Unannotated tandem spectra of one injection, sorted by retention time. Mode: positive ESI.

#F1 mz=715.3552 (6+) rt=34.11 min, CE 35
929.826 [100]
604.111 [79]
842.172 [70]
1916.445 [70]
504.467 [67]
920.764 [62]
792.542 [60]
756.091 [52]
1990.124 [48]
651.125 [47]
1951.797 [45]
915.046 [42]
1821.904 [39]
956.044 [39]
956.809 [37]
561.824 [35]
793.369 [32]
869.796 [31]
505.175 [27]
1986.578 [27]
805.031 [26]
750.521 [26]
637.725 [26]
787.252 [25]
620.176 [24]
757.120 [24]
930.713 [22]
1970.077 [19]
563.072 [18]
652.106 [18]
1955.476 [18]
558.785 [18]
926.755 [18]
686.359 [17]
1971.197 [16]
744.810 [15]

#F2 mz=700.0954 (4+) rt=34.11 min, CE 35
1996.527 [100]
1880.368 [95]
688.740 [84]
855.663 [80]
1965.906 [77]
1995.114 [73]
735.446 [65]
919.834 [33]
1992.375 [33]
734.167 [28]
1977.371 [25]
1970.513 [24]
1973.664 [24]
682.590 [23]
1905.185 [22]
798.788 [22]
911.297 [21]
545.067 [19]
683.270 [18]
1989.003 [17]
687.577 [17]
920.479 [16]
1919.917 [15]
884.565 [14]
736.517 [14]
1972.769 [13]
830.279 [12]
1981.626 [11]
856.601 [11]
666.562 [11]
1909.992 [10]
593.658 [10]
1866.984 [9]
536.001 [9]
1032.815 [9]
1978.585 [8]

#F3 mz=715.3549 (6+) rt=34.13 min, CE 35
929.799 [100]
956.190 [58]
842.004 [53]
756.342 [52]
504.528 [45]
603.923 [43]
920.518 [32]
561.925 [30]
805.134 [29]
1992.318 [28]
651.078 [28]
1898.078 [28]
792.438 [28]
1951.588 [26]
1998.890 [25]
594.397 [24]
930.570 [23]
620.298 [22]
787.613 [22]
1925.162 [22]
690.804 [21]
926.906 [19]
750.504 [19]
558.916 [19]
921.325 [17]
1967.168 [16]
863.410 [16]
1979.660 [16]
793.902 [15]
1916.886 [14]
793.216 [14]
674.498 [14]
744.646 [14]
528.715 [14]
860.675 [13]
869.229 [13]

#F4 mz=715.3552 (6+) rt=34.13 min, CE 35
842.192 [100]
930.290 [84]
756.454 [78]
561.823 [70]
504.528 [68]
929.544 [67]
956.125 [67]
792.924 [62]
869.596 [46]
604.047 [45]
1904.518 [44]
793.670 [34]
637.754 [33]
1992.634 [33]
914.553 [32]
558.981 [32]
920.570 [29]
1947.923 [28]
594.324 [28]
805.067 [27]
620.152 [27]
650.874 [26]
860.476 [25]
563.542 [22]
957.062 [20]
744.823 [20]
915.196 [20]
750.549 [20]
791.933 [19]
652.224 [19]
691.034 [19]
818.202 [18]
1995.804 [18]
843.344 [18]
622.674 [16]
1943.458 [16]

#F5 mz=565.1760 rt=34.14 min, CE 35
433.142 [100]
532.287 [5]
307.213 [4]

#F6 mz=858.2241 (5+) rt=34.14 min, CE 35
1999.793 [100]
929.819 [43]
805.039 [23]
956.243 [16]
1991.453 [11]
1993.057 [10]
750.615 [10]
842.115 [9]
1973.231 [8]
793.259 [8]
1994.730 [8]
756.826 [7]
787.347 [6]
744.795 [5]
1125.402 [5]
1905.943 [5]
799.009 [4]
1215.907 [4]
914.750 [4]

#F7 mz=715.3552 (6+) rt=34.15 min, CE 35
1980.533 [100]
1950.401 [65]
504.623 [23]
1861.820 [22]
1978.528 [21]
1860.822 [20]
1949.363 [20]
1915.158 [17]
1903.831 [17]
1995.609 [17]
929.598 [15]
1912.075 [14]
1946.723 [13]
1989.277 [13]
1972.339 [11]
869.336 [11]
1997.090 [10]
1893.302 [10]
561.956 [10]
1999.730 [9]
793.382 [9]
1733.470 [9]
956.240 [8]
804.908 [8]
1990.488 [8]
638.060 [7]
920.540 [6]
841.982 [6]
651.088 [6]
1996.419 [6]
1899.052 [6]
1921.439 [6]
843.722 [6]
603.940 [5]
745.143 [5]
930.272 [5]

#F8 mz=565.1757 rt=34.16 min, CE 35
433.150 [100]
552.219 [7]

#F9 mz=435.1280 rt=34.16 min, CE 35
416.998 [100]
389.099 [38]
297.128 [5]
407.123 [4]

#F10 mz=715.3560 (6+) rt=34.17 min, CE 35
1965.726 [100]
929.609 [40]
930.366 [38]
504.554 [38]
842.239 [33]
604.107 [30]
756.250 [29]
1975.615 [28]
561.891 [27]
920.911 [23]
956.722 [23]
793.080 [20]
620.400 [19]
914.798 [19]
955.988 [17]
637.955 [17]
869.493 [15]
651.164 [14]
805.183 [10]
558.953 [9]
926.841 [9]
1876.231 [8]
1929.404 [8]
1952.831 [8]
793.731 [8]
594.146 [7]
1962.529 [7]
866.443 [7]
1999.988 [7]
757.174 [6]
750.555 [6]
1834.115 [6]
563.369 [6]
1976.911 [6]
744.574 [5]
622.548 [5]

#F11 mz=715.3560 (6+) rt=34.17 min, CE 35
929.748 [100]
842.272 [58]
756.191 [52]
1949.962 [40]
504.559 [39]
1975.347 [36]
1969.440 [34]
956.071 [33]
920.659 [32]
603.984 [31]
650.816 [30]
1986.091 [30]
1978.894 [28]
561.705 [28]
1988.846 [28]
620.190 [27]
793.339 [27]
637.728 [27]
869.520 [23]
787.429 [20]
817.988 [19]
1994.251 [18]
792.404 [18]
744.827 [16]
1885.984 [16]
930.654 [16]
956.904 [16]
750.457 [16]
552.414 [13]
926.590 [13]
594.137 [13]
651.633 [12]
690.854 [12]
860.215 [12]
914.518 [12]
558.746 [11]

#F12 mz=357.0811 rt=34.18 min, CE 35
339.204 [100]
147.013 [61]
313.217 [36]
250.798 [28]
340.095 [22]
296.279 [19]
311.045 [17]
226.131 [16]
210.918 [13]
307.755 [10]
150.903 [10]
258.057 [9]
347.979 [7]
322.959 [7]
136.070 [7]
285.010 [6]
327.336 [6]
182.092 [5]
316.176 [4]

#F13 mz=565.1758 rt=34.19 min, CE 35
433.092 [100]

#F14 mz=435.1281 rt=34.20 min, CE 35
417.030 [100]
389.129 [45]
407.166 [6]
297.093 [6]

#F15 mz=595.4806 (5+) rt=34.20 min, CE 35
678.221 [100]
1977.741 [70]
1918.613 [60]
708.068 [57]
1961.441 [53]
711.982 [42]
701.816 [41]
819.103 [37]
586.861 [31]
1984.693 [30]
702.554 [28]
1946.309 [25]
682.424 [24]
1980.520 [24]
680.592 [23]
703.639 [22]
673.725 [21]
586.047 [19]
697.948 [17]
712.718 [16]
697.289 [16]
1930.922 [16]
1956.275 [16]
1936.411 [15]
854.898 [15]
683.279 [15]
1975.219 [14]
1949.078 [14]
570.214 [13]
700.781 [13]
858.886 [12]
249.101 [11]
1906.672 [11]
669.550 [11]
737.459 [11]
709.029 [11]

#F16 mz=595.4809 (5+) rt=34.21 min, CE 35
1981.714 [100]
678.417 [65]
708.099 [56]
1995.401 [56]
1898.668 [52]
1963.872 [48]
677.779 [47]
819.058 [40]
586.894 [38]
712.589 [37]
701.759 [33]
1973.331 [31]
586.100 [31]
711.869 [28]
1958.778 [25]
1826.121 [22]
697.670 [22]
646.180 [19]
1976.425 [18]
900.691 [18]
703.471 [18]
673.326 [18]
583.155 [18]
650.675 [17]
698.472 [16]
682.510 [16]
569.745 [14]
854.948 [13]
585.326 [13]
809.666 [13]
859.958 [13]
737.417 [12]
603.151 [12]
700.751 [12]
1993.854 [12]
716.083 [11]

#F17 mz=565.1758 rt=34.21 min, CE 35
433.060 [100]
434.188 [72]
558.417 [8]
490.458 [6]
554.363 [5]
547.041 [4]
504.716 [4]
289.030 [4]

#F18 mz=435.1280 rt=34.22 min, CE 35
417.023 [100]
389.184 [36]
297.221 [6]
407.178 [5]

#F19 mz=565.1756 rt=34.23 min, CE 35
433.092 [100]
434.216 [37]
490.535 [8]

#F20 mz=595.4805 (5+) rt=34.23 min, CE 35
1995.807 [100]
1964.170 [78]
1895.806 [46]
1997.951 [42]
712.198 [36]
701.896 [36]
586.750 [33]
1947.530 [33]
678.087 [32]
707.921 [28]
818.979 [27]
697.759 [24]
1989.123 [24]
1985.457 [21]
861.035 [20]
1923.943 [19]
1929.951 [17]
646.212 [16]
650.407 [15]
703.391 [12]
773.657 [12]
1972.936 [12]
1990.039 [12]
678.804 [11]
1986.762 [11]
1919.297 [11]
1911.687 [10]
819.770 [10]
1991.562 [10]
583.224 [10]
586.045 [10]
683.432 [9]
675.753 [9]
887.370 [9]
823.791 [8]
569.323 [8]

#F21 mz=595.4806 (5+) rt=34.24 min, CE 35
1969.255 [100]
678.423 [96]
586.633 [78]
1911.072 [78]
1994.673 [51]
707.902 [48]
646.303 [47]
711.932 [42]
701.693 [35]
682.433 [35]
1948.379 [35]
702.461 [34]
1999.320 [34]
1982.698 [31]
1960.046 [31]
854.637 [29]
712.873 [28]
703.319 [27]
818.961 [26]
697.825 [26]
673.743 [25]
675.920 [22]
687.796 [21]
819.845 [20]
1993.485 [20]
583.205 [19]
704.096 [18]
1922.146 [18]
1945.593 [18]
1977.631 [18]
587.335 [16]
567.546 [16]
719.275 [16]
1983.924 [16]
669.558 [15]
860.023 [15]

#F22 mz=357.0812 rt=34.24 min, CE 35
146.951 [100]
339.218 [57]
347.777 [30]
341.073 [21]
312.967 [21]
320.252 [20]
328.047 [12]
268.250 [8]
289.127 [7]
321.057 [6]
314.932 [6]
294.046 [5]
331.346 [4]

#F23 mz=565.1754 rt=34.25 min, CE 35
433.069 [100]
434.068 [25]
508.614 [4]

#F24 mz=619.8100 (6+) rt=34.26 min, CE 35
690.783 [100]
1941.528 [64]
573.691 [59]
1869.671 [58]
694.309 [57]
1929.345 [48]
709.734 [35]
819.191 [33]
1998.310 [31]
609.456 [30]
607.861 [30]
508.108 [29]
664.724 [28]
686.914 [28]
1996.485 [26]
692.277 [25]
717.562 [25]
690.079 [25]
721.021 [23]
854.981 [23]
675.410 [22]
809.835 [21]
706.253 [21]
683.729 [20]
669.761 [19]
420.528 [18]
574.553 [17]
689.059 [17]
596.228 [17]
601.078 [17]
668.642 [16]
711.121 [15]
443.710 [15]
813.160 [14]
707.102 [14]
630.303 [14]

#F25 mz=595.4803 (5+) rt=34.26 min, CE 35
678.120 [100]
712.294 [56]
586.853 [51]
702.125 [50]
708.247 [46]
1990.518 [43]
818.866 [37]
673.526 [35]
697.706 [28]
700.907 [28]
585.877 [27]
1995.735 [25]
1952.643 [24]
819.654 [24]
614.453 [22]
1961.340 [22]
583.486 [22]
682.496 [21]
707.627 [21]
683.339 [21]
650.572 [20]
703.662 [19]
646.049 [19]
687.883 [18]
716.194 [17]
860.602 [16]
696.478 [16]
675.849 [15]
810.083 [15]
1969.832 [14]
667.998 [13]
854.751 [13]
847.849 [13]
642.404 [13]
1968.452 [12]
737.374 [12]

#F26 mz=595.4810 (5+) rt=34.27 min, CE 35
1988.287 [100]
1964.956 [80]
678.152 [74]
1956.358 [60]
1955.506 [54]
1846.413 [51]
1993.106 [43]
1962.095 [32]
1971.513 [31]
1885.351 [29]
586.770 [26]
1897.495 [26]
1931.486 [26]
1973.332 [25]
701.838 [23]
708.095 [22]
1969.022 [20]
646.207 [18]
818.839 [15]
1875.024 [15]
813.044 [14]
682.455 [14]
583.351 [14]
1902.835 [14]
702.742 [12]
1935.294 [12]
711.631 [11]
585.814 [10]
703.856 [10]
1992.145 [10]
819.557 [9]
669.598 [9]
587.403 [9]
1941.986 [9]
860.467 [8]
693.992 [8]

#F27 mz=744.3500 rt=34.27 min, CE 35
731.413 [100]
573.666 [58]
729.089 [55]
717.858 [47]
734.411 [41]
733.377 [39]
735.338 [35]
630.191 [34]
736.406 [33]
728.374 [29]
721.509 [28]
725.995 [24]
730.394 [23]
732.741 [22]
725.061 [22]
719.101 [20]
574.463 [19]
714.735 [19]
702.989 [17]
656.336 [17]
698.751 [15]
722.272 [15]
708.266 [12]
249.133 [11]
724.060 [11]
704.525 [11]
635.719 [11]
710.456 [10]
699.848 [10]
681.261 [9]
377.254 [9]
634.062 [9]
712.431 [9]
709.786 [9]
508.400 [9]
430.026 [8]

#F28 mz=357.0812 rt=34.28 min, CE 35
338.977 [100]
146.980 [64]
338.087 [27]
241.031 [11]
311.177 [10]
305.088 [10]
325.103 [9]
340.319 [9]
138.096 [7]
227.231 [7]
313.319 [6]
312.125 [5]
211.065 [4]
315.132 [4]

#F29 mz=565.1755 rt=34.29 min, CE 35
435.128 [100]
434.077 [34]
432.999 [24]
550.027 [21]
551.621 [8]
547.385 [8]
541.098 [8]
524.806 [6]
525.806 [6]
387.420 [4]
463.875 [4]

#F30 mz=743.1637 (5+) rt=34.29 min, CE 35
1936.611 [100]
1980.630 [65]
1996.350 [45]
1873.774 [42]
1932.718 [40]
1956.045 [38]
1998.519 [33]
728.629 [25]
1957.422 [23]
1918.599 [21]
1969.921 [21]
1951.879 [20]
801.468 [19]
862.706 [17]
573.331 [15]
1949.497 [15]
896.011 [13]
856.685 [12]
1993.858 [11]
1227.963 [11]
771.564 [11]
1999.217 [11]
850.888 [11]
830.204 [11]
853.741 [11]
770.905 [10]
725.428 [10]
1912.391 [10]
698.716 [10]
731.228 [9]
943.331 [9]
818.974 [9]
685.892 [9]
775.527 [9]
1890.917 [9]
1961.268 [8]

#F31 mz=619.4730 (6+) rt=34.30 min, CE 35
690.646 [100]
1963.170 [75]
573.559 [48]
819.197 [47]
709.703 [38]
717.790 [35]
1977.954 [35]
694.243 [32]
1992.237 [31]
664.816 [28]
508.163 [27]
687.273 [26]
668.182 [24]
1938.039 [23]
642.875 [21]
706.745 [21]
810.034 [21]
720.905 [21]
493.083 [18]
606.959 [17]
813.144 [16]
1972.651 [16]
1955.930 [16]
1941.659 [16]
1996.469 [15]
826.241 [15]
609.408 [15]
601.329 [15]
443.561 [15]
692.303 [15]
1999.736 [15]
420.415 [14]
1928.416 [14]
612.363 [14]
598.033 [14]
610.423 [13]

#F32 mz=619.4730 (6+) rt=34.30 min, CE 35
1999.385 [100]
1990.223 [73]
1977.296 [35]
1986.080 [32]
1996.816 [29]
690.541 [28]
573.735 [26]
1994.855 [25]
706.122 [22]
709.490 [20]
1929.500 [16]
1972.327 [15]
693.960 [15]
493.028 [15]
1956.490 [14]
665.031 [14]
1963.364 [13]
1819.511 [13]
718.360 [12]
809.970 [12]
607.485 [11]
819.065 [11]
595.684 [11]
675.585 [10]
642.604 [10]
609.061 [10]
1995.619 [10]
1989.134 [9]
1984.086 [9]
1975.972 [9]
788.131 [9]
507.891 [9]
717.340 [9]
819.888 [9]
669.135 [9]
714.290 [8]

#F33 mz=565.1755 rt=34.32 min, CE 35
435.082 [100]
434.113 [63]
433.175 [45]
550.470 [32]
553.274 [22]
547.821 [19]
542.834 [17]
518.376 [12]
555.823 [10]
549.173 [10]
452.479 [8]
557.580 [7]
403.318 [5]
438.128 [5]
461.919 [5]
177.000 [4]
502.937 [4]
509.588 [4]

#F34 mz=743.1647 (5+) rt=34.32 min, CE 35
1975.893 [100]
1977.120 [88]
1991.953 [53]
1965.872 [41]
731.186 [26]
573.669 [25]
1991.215 [24]
1974.514 [24]
1972.725 [22]
1916.624 [20]
1998.587 [17]
863.063 [16]
1956.352 [16]
835.839 [14]
728.363 [14]
897.167 [14]
1995.529 [13]
830.185 [13]
1990.395 [12]
1909.893 [12]
695.064 [11]
1983.367 [11]
818.876 [11]
1782.815 [10]
692.721 [10]
734.756 [10]
714.570 [10]
802.857 [10]
840.392 [10]
850.532 [9]
856.697 [9]
837.076 [9]
1923.227 [9]
720.602 [9]
804.263 [9]
809.969 [9]

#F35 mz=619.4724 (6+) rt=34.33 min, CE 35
1964.931 [100]
1987.474 [66]
1996.707 [65]
709.629 [58]
690.260 [44]
1950.191 [44]
1953.004 [36]
1960.749 [35]
1979.850 [32]
1903.461 [29]
609.400 [26]
492.966 [26]
573.620 [25]
685.034 [23]
1990.523 [22]
1978.040 [21]
691.136 [21]
611.384 [20]
610.149 [19]
1980.570 [18]
1995.527 [18]
687.191 [17]
693.845 [16]
668.452 [16]
711.419 [15]
717.723 [15]
507.991 [15]
602.645 [15]
675.482 [15]
600.966 [14]
819.143 [14]
698.078 [14]
721.402 [14]
706.304 [13]
736.406 [13]
612.203 [13]

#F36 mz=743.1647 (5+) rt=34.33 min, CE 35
573.572 [100]
1958.033 [95]
731.192 [93]
630.133 [88]
858.093 [82]
1992.318 [80]
862.758 [78]
720.682 [70]
830.765 [67]
770.760 [65]
819.512 [64]
733.410 [64]
1978.032 [61]
728.728 [61]
734.609 [61]
818.891 [60]
943.490 [56]
863.554 [56]
856.732 [55]
858.902 [53]
717.709 [53]
801.346 [51]
834.941 [50]
724.464 [49]
867.964 [48]
865.610 [44]
835.795 [42]
765.838 [41]
867.054 [41]
811.101 [40]
897.432 [40]
1912.904 [38]
698.689 [38]
868.617 [37]
1227.648 [36]
813.307 [36]

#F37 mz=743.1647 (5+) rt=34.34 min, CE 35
1985.333 [100]
1969.536 [57]
1965.609 [47]
1995.176 [27]
1937.887 [25]
573.698 [23]
630.066 [22]
858.676 [22]
1916.279 [20]
863.446 [20]
862.789 [20]
830.410 [17]
728.759 [16]
847.326 [15]
1955.235 [15]
856.987 [15]
897.461 [13]
803.096 [12]
717.368 [12]
731.202 [11]
813.326 [11]
715.881 [11]
867.149 [10]
1981.354 [10]
835.133 [10]
1899.336 [10]
721.486 [10]
896.674 [10]
1973.698 [9]
903.529 [8]
868.743 [8]
881.987 [8]
728.050 [8]
466.209 [7]
1948.018 [7]
875.400 [6]

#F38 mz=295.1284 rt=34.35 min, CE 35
166.006 [100]
278.129 [10]
119.972 [10]

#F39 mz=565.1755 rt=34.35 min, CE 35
435.093 [100]
434.106 [37]
433.094 [28]
552.184 [16]
548.576 [9]
558.443 [9]
486.783 [8]
464.535 [7]
306.873 [6]
411.276 [6]
415.463 [5]
546.488 [4]

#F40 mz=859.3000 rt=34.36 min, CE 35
805.357 [100]
750.614 [32]
565.132 [28]
433.004 [25]
787.344 [21]
841.980 [20]
770.060 [19]
843.803 [18]
594.526 [17]
817.402 [16]
811.651 [14]
848.080 [12]
838.972 [12]
841.240 [11]
843.161 [11]
620.181 [11]
614.920 [11]
850.495 [11]
788.169 [10]
564.411 [9]
677.247 [7]
744.919 [7]
816.187 [7]
530.245 [7]
626.328 [5]
757.024 [4]

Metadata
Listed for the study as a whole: food metagenome, blank sample
Acquired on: LTQ-FT (Thermo Fisher Scientific)
Sample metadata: food: Tofu; organism: food metagenome
Project: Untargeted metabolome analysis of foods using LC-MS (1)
